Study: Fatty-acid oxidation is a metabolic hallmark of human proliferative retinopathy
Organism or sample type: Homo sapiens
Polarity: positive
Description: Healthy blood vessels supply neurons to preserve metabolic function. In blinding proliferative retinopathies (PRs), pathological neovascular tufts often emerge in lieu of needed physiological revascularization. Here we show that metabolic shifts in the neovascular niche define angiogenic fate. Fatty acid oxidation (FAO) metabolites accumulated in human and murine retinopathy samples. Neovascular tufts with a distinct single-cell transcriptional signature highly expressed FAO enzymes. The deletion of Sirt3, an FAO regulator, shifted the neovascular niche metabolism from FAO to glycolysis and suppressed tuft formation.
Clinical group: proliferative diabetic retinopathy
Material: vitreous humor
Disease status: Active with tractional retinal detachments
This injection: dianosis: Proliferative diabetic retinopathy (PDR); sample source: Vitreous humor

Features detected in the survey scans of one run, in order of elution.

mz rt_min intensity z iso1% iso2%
213.735 0.34 1.9e5 - - -
81.045 0.34 1.5e5 - - -
144.138 0.36 1.0e6 - - -
116.107 0.36 4.4e5 - - -
144.982 0.37 2.9e5 - - -
163.133 0.39 1.1e6 1 9 -
135.101 0.39 1.0e6 - - -
157.083 0.39 2.3e5 - - -
142.123 0.39 1.6e5 - - -
114.091 0.40 1.8e6 - - -
130.086 0.42 1.6e5 - - -
125.986 0.44 2.2e5 - - -
167.013 0.44 1.7e5 - - -
182.985 0.45 1.6e5 - - -
114.091 0.48 1.6e6 - - -
214.093 0.51 3.3e5 - - -
114.091 0.55 1.5e6 - - -
114.091 0.58 1.6e6 - - -
124.087 0.60 1.6e6 - - -
123.079 0.60 6.2e5 - - -
82.053 0.60 5.8e5 - - -
85.076 0.60 2.4e5 - - -
81.045 0.60 1.9e5 - - -
223.988 0.62 6.5e5 - - -
85.076 0.65 2.7e5 - - -
173.081 0.67 1.6e5 - - -
85.076 0.69 2.4e5 - - -
140.107 0.70 1.2e6 - - -
123.079 0.75 3.1e5 1 5 -
158.027 0.76 2.2e6 - - -
124.087 0.76 1.7e6 - - -
85.076 0.76 3.1e5 - - -
114.091 0.76 1.5e6 - - -
82.052 0.76 2.1e5 - - -
182.962 0.76 1.9e5 - - -
149.023 0.79 5.9e5 - - -
158.027 0.84 2.2e6 - - -
123.079 0.89 1.7e5 - - -
140.107 0.90 1.3e6 - - -
123.092 0.91 7.4e5 - - -
124.087 0.93 1.5e6 - - -
250.178 0.93 1.6e5 - - -
158.027 0.94 2.2e6 - - -
85.076 0.94 4.0e5 - - -
82.053 0.94 2.9e5 - - -
123.079 0.94 2.5e5 - - -
223.988 0.96 1.0e6 - - -
200.972 0.96 1.7e5 - - -
123.079 1.02 3.1e5 - - -
232.985 1.02 2.5e5 1 8 -
291.986 1.03 3.4e5 - - -
270.004 1.03 8.9e5 1 9 -
293.080 1.03 4.1e5 1 11 4
190.047 1.03 3.1e5 1 9 -
338.138 1.03 2.0e5 - - -
265.049 1.04 5.5e5 1 10 6
124.087 1.06 2.1e6 - - -
134.060 1.06 8.1e5 1 9 -
85.076 1.06 4.4e5 - - -
278.015 1.07 9.1e5 1 7 8
124.039 1.07 8.8e5 1 5 -
149.023 1.07 5.9e5 - - -
265.097 1.07 1.6e5 1 14 -
126.055 1.07 1.5e5 - - -
152.070 1.08 1.9e6 - - -
110.060 1.09 3.2e5 - - -
250.988 1.09 1.6e5 - - -
114.091 1.10 1.3e6 - - -
141.000 1.10 8.0e5 - - -
151.063 1.10 2.1e5 - - -
249.054 1.12 1.9e6 - - -
277.085 1.12 5.1e5 1 10 -
322.143 1.12 2.3e5 - - -
266.080 1.12 2.2e5 1 8 -
110.071 1.12 2.0e5 - - -
133.052 1.13 3.5e5 - - -
273.054 1.14 8.6e5 1 12 6
233.024 1.14 2.0e5 - - -
762.173 1.14 1.8e5 1 32 -
497.101 1.14 1.7e5 - - -
141.000 1.15 7.4e5 - - -
233.027 1.15 3.7e5 - - -
181.073 1.16 7.8e5 - - -
123.079 1.16 5.7e5 - - -
421.081 1.16 5.0e5 1 19 -
151.063 1.16 4.5e5 1 12 -
85.076 1.16 4.4e5 - - -
250.057 1.16 1.7e5 - - -
557.970 1.16 1.4e5 1 26 -
152.074 1.17 2.1e5 - - -
153.074 1.19 1.7e6 - - -
262.038 1.19 1.6e6 1 9 5
182.081 1.19 1.5e6 1 9 -
110.060 1.19 1.0e6 1 7 -
254.009 1.19 5.5e5 - - -
232.032 1.19 3.4e5 - - -
361.331 1.19 2.7e5 1 23 -
108.044 1.19 1.7e5 - - -
217.107 1.20 1.1e6 - - -
378.358 1.21 3.4e5 1 20 -
